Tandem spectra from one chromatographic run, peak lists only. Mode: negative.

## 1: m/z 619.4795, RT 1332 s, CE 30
| Mass | Abund |
| :-: | :-: |
| 66.883 | 77 |
| 70.886 | 84 |
| 78.070 | 89 |
| 114.125 | 87 |
| 150.988 | 94 |
| 153.964 | 87 |
| 160.851 | 84 |
| 207.092 | 91 |
| 217.980 | 83 |
| 254.909 | 81 |
| 256.920 | 95 |
| 551.542 | 100 |

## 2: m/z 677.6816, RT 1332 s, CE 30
| Mass | Abund |
| :-: | :-: |
| 59.013 | 100 |
| 91.021 | 25 |
| 95.988 | 22 |
| 243.744 | 23 |
| 299.809 | 23 |
| 510.337 | 24 |
| 677.681 | 77 |

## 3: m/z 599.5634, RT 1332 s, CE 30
| Mass | Abund |
| :-: | :-: |
| 80.882 | 58 |
| 91.021 | 75 |
| 99.928 | 56 |
| 210.231 | 79 |
| 210.261 | 100 |

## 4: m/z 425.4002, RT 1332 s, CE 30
| Mass | Abund |
| :-: | :-: |
| 59.013 | 100 |
| 145.021 | 4 |
| 379.395 | 8 |
| 395.390 | 17 |
| 425.400 | 89 |

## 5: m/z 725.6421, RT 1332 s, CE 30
| Mass | Abund |
| :-: | :-: |
| 78.082 | 21 |
| 157.058 | 22 |
| 213.888 | 100 |
| 213.901 | 44 |

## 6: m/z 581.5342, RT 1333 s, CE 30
| Mass | Abund |
| :-: | :-: |
| 57.079 | 11 |
| 65.999 | 11 |
| 91.021 | 100 |
| 93.001 | 13 |
| 134.066 | 11 |
| 218.171 | 11 |
| 458.047 | 12 |
| 565.502 | 62 |

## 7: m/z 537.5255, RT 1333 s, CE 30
| Mass | Abund |
| :-: | :-: |
| 59.013 | 100 |
| 91.021 | 13 |
| 182.027 | 6 |
| 197.112 | 6 |
| 234.014 | 7 |
| 353.093 | 6 |
| 507.516 | 34 |
| 537.525 | 85 |

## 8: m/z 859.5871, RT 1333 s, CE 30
| Mass | Abund |
| :-: | :-: |
| 100.933 | 67 |
| 115.920 | 100 |
| 128.944 | 5 |
| 149.157 | 5 |
| 158.975 | 90 |
| 292.106 | 6 |
| 298.826 | 5 |
| 397.324 | 6 |
| 454.314 | 5 |
| 551.863 | 5 |
| 613.211 | 7 |
| 639.766 | 6 |

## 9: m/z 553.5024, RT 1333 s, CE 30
| Mass | Abund |
| :-: | :-: |
| 72.992 | 8 |
| 74.990 | 9 |
| 82.031 | 7 |
| 91.021 | 100 |
| 111.897 | 10 |
| 127.978 | 9 |
| 141.152 | 8 |
| 148.963 | 9 |
| 209.987 | 8 |
| 310.079 | 8 |
| 319.886 | 9 |
| 410.801 | 9 |
| 537.472 | 50 |
| 553.511 | 12 |

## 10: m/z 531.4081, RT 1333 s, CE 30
| Mass | Abund |
| :-: | :-: |
| 115.920 | 89 |
| 151.919 | 82 |
| 200.051 | 89 |
| 464.273 | 92 |
| 467.541 | 100 |
| 511.578 | 85 |

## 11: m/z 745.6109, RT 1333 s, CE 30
| Mass | Abund |
| :-: | :-: |
| 61.987 | 48 |
| 128.010 | 34 |
| 213.243 | 25 |
| 275.202 | 24 |
| 439.041 | 25 |
| 699.604 | 100 |

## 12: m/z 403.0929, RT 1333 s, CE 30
| Mass | Abund |
| :-: | :-: |
| 100.933 | 90 |
| 115.920 | 100 |
| 158.975 | 47 |
| 191.911 | 15 |
| 333.708 | 22 |
| 335.373 | 16 |

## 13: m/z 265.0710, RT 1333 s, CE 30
| Mass | Abund |
| :-: | :-: |
| 96.959 | 100 |
| 112.985 | 58 |
| 128.009 | 61 |
| 129.013 | 58 |
| 207.951 | 27 |
| 246.060 | 26 |

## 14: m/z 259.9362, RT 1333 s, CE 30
| Mass | Abund |
| :-: | :-: |
| 61.987 | 5 |
| 62.091 | 3 |
| 158.020 | 4 |
| 173.949 | 4 |
| 213.963 | 3 |
| 219.205 | 3 |
| 259.936 | 100 |

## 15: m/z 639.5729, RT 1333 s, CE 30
| Mass | Abund |
| :-: | :-: |
| 61.065 | 17 |
| 91.021 | 100 |
| 93.017 | 53 |
| 188.001 | 22 |
| 353.979 | 19 |
| 387.150 | 24 |
| 547.545 | 45 |
| 595.317 | 27 |

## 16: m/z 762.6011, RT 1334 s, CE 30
| Mass | Abund |
| :-: | :-: |
| 61.987 | 100 |

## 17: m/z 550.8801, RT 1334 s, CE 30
| Mass | Abund |
| :-: | :-: |
| 59.013 | 100 |
| 71.066 | 57 |
| 80.091 | 52 |
| 142.917 | 53 |
| 150.018 | 58 |
| 159.142 | 59 |
| 309.081 | 56 |
| 361.044 | 68 |

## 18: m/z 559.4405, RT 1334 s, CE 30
| Mass | Abund |
| :-: | :-: |
| 91.988 | 82 |
| 150.988 | 97 |
| 155.076 | 81 |
| 281.996 | 85 |
| 451.135 | 100 |

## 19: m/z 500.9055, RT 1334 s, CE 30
| Mass | Abund |
| :-: | :-: |
| 50.961 | 100 |
| 61.966 | 87 |
| 67.967 | 89 |
| 93.017 | 90 |
| 147.892 | 90 |
| 151.183 | 84 |
| 157.851 | 100 |
| 180.847 | 99 |
| 202.175 | 82 |
| 308.130 | 92 |
| 315.110 | 85 |
| 452.455 | 98 |

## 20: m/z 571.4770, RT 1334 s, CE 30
| Mass | Abund |
| :-: | :-: |
| 74.897 | 77 |
| 208.883 | 78 |
| 262.896 | 90 |
| 292.679 | 100 |
| 319.091 | 85 |
| 528.639 | 98 |

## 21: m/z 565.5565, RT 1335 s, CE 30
| Mass | Abund |
| :-: | :-: |
| 59.013 | 91 |
| 83.890 | 11 |
| 91.021 | 16 |
| 109.970 | 10 |
| 120.137 | 11 |
| 161.061 | 14 |
| 243.129 | 10 |
| 285.801 | 12 |
| 385.754 | 11 |
| 481.407 | 14 |
| 535.546 | 31 |
| 565.555 | 100 |

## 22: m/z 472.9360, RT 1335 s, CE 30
| Mass | Abund |
| :-: | :-: |
| 246.772 | 92 |
| 365.672 | 100 |
| 423.211 | 97 |

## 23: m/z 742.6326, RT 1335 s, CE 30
| Mass | Abund |
| :-: | :-: |
| 55.061 | 4 |
| 61.987 | 100 |
| 74.039 | 4 |
| 100.094 | 5 |
| 210.910 | 49 |
| 210.923 | 9 |
| 262.815 | 5 |
| 263.173 | 5 |
| 284.337 | 5 |
| 431.204 | 4 |
| 536.385 | 5 |
| 634.699 | 5 |

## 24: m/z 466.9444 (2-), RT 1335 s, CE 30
| Mass | Abund |
| :-: | :-: |
| 70.355 | 10 |
| 71.422 | 12 |
| 72.844 | 9 |
| 74.524 | 11 |
| 75.095 | 10 |
| 79.279 | 9 |
| 87.044 | 23 |
| 91.912 | 12 |
| 93.548 | 11 |
| 112.000 | 10 |
| 150.675 | 11 |
| 165.289 | 11 |
| 197.754 | 10 |
| 210.892 | 43 |
| 210.912 | 34 |
| 214.562 | 19 |
| 214.571 | 28 |
| 214.583 | 14 |
| 245.832 | 10 |
| 255.233 | 11 |
| 302.589 | 20 |
| 402.842 | 12 |
| 423.421 | 100 |
| 437.437 | 55 |
| 587.569 | 13 |
| 600.903 | 12 |
| 688.992 | 11 |
| 919.977 | 12 |

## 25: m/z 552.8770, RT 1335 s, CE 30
| Mass | Abund |
| :-: | :-: |
| 50.923 | 8 |
| 59.013 | 24 |
| 84.042 | 8 |
| 88.929 | 7 |
| 91.021 | 25 |
| 111.037 | 7 |
| 210.262 | 18 |
| 210.270 | 100 |
| 294.263 | 7 |
| 391.454 | 9 |
| 506.380 | 8 |
| 522.536 | 10 |
| 537.471 | 22 |

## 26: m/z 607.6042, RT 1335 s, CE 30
| Mass | Abund |
| :-: | :-: |
| 59.013 | 49 |
| 91.021 | 24 |
| 91.100 | 13 |
| 166.855 | 16 |
| 276.873 | 14 |
| 291.218 | 17 |
| 311.047 | 16 |
| 351.073 | 15 |
| 424.169 | 17 |
| 472.244 | 17 |
| 600.136 | 15 |
| 607.605 | 100 |

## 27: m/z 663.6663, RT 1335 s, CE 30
| Mass | Abund |
| :-: | :-: |
| 59.013 | 55 |
| 61.987 | 16 |
| 71.094 | 14 |
| 212.954 | 28 |
| 212.966 | 100 |
| 371.269 | 15 |
| 426.021 | 17 |
| 475.994 | 16 |
| 516.362 | 17 |
| 663.666 | 87 |

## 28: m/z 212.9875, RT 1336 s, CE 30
| Mass | Abund |
| :-: | :-: |
| 128.009 | 100 |
| 168.989 | 5 |
| 210.813 | 9 |

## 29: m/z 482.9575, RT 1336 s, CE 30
| Mass | Abund |
| :-: | :-: |
| 51.070 | 32 |
| 59.013 | 100 |
| 72.992 | 54 |
| 91.021 | 77 |
| 128.938 | 32 |
| 169.070 | 32 |
| 225.827 | 35 |
| 231.171 | 36 |
| 281.022 | 36 |
| 338.366 | 33 |
| 391.357 | 35 |
| 452.458 | 43 |
| 467.396 | 53 |

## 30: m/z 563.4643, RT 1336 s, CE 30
| Mass | Abund |
| :-: | :-: |
| 143.043 | 33 |
| 174.978 | 35 |
| 180.811 | 37 |
| 191.056 | 34 |
| 293.277 | 36 |
| 495.480 | 100 |
| 553.133 | 42 |

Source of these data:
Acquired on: Thermo Q Exactive HF-X Orbitrap
Study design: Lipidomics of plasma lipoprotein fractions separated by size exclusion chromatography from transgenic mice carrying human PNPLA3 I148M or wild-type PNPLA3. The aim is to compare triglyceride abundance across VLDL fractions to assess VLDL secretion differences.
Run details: method: reversed phase C30, polarity switching; run type: pooled QC; chromatography: Reversed phase; Thermo Accucore C30 (150 x 2.1 mm, 2.6 µm); sec fraction: QC Pool; sample source: Plasma VLDL Fraction
Project: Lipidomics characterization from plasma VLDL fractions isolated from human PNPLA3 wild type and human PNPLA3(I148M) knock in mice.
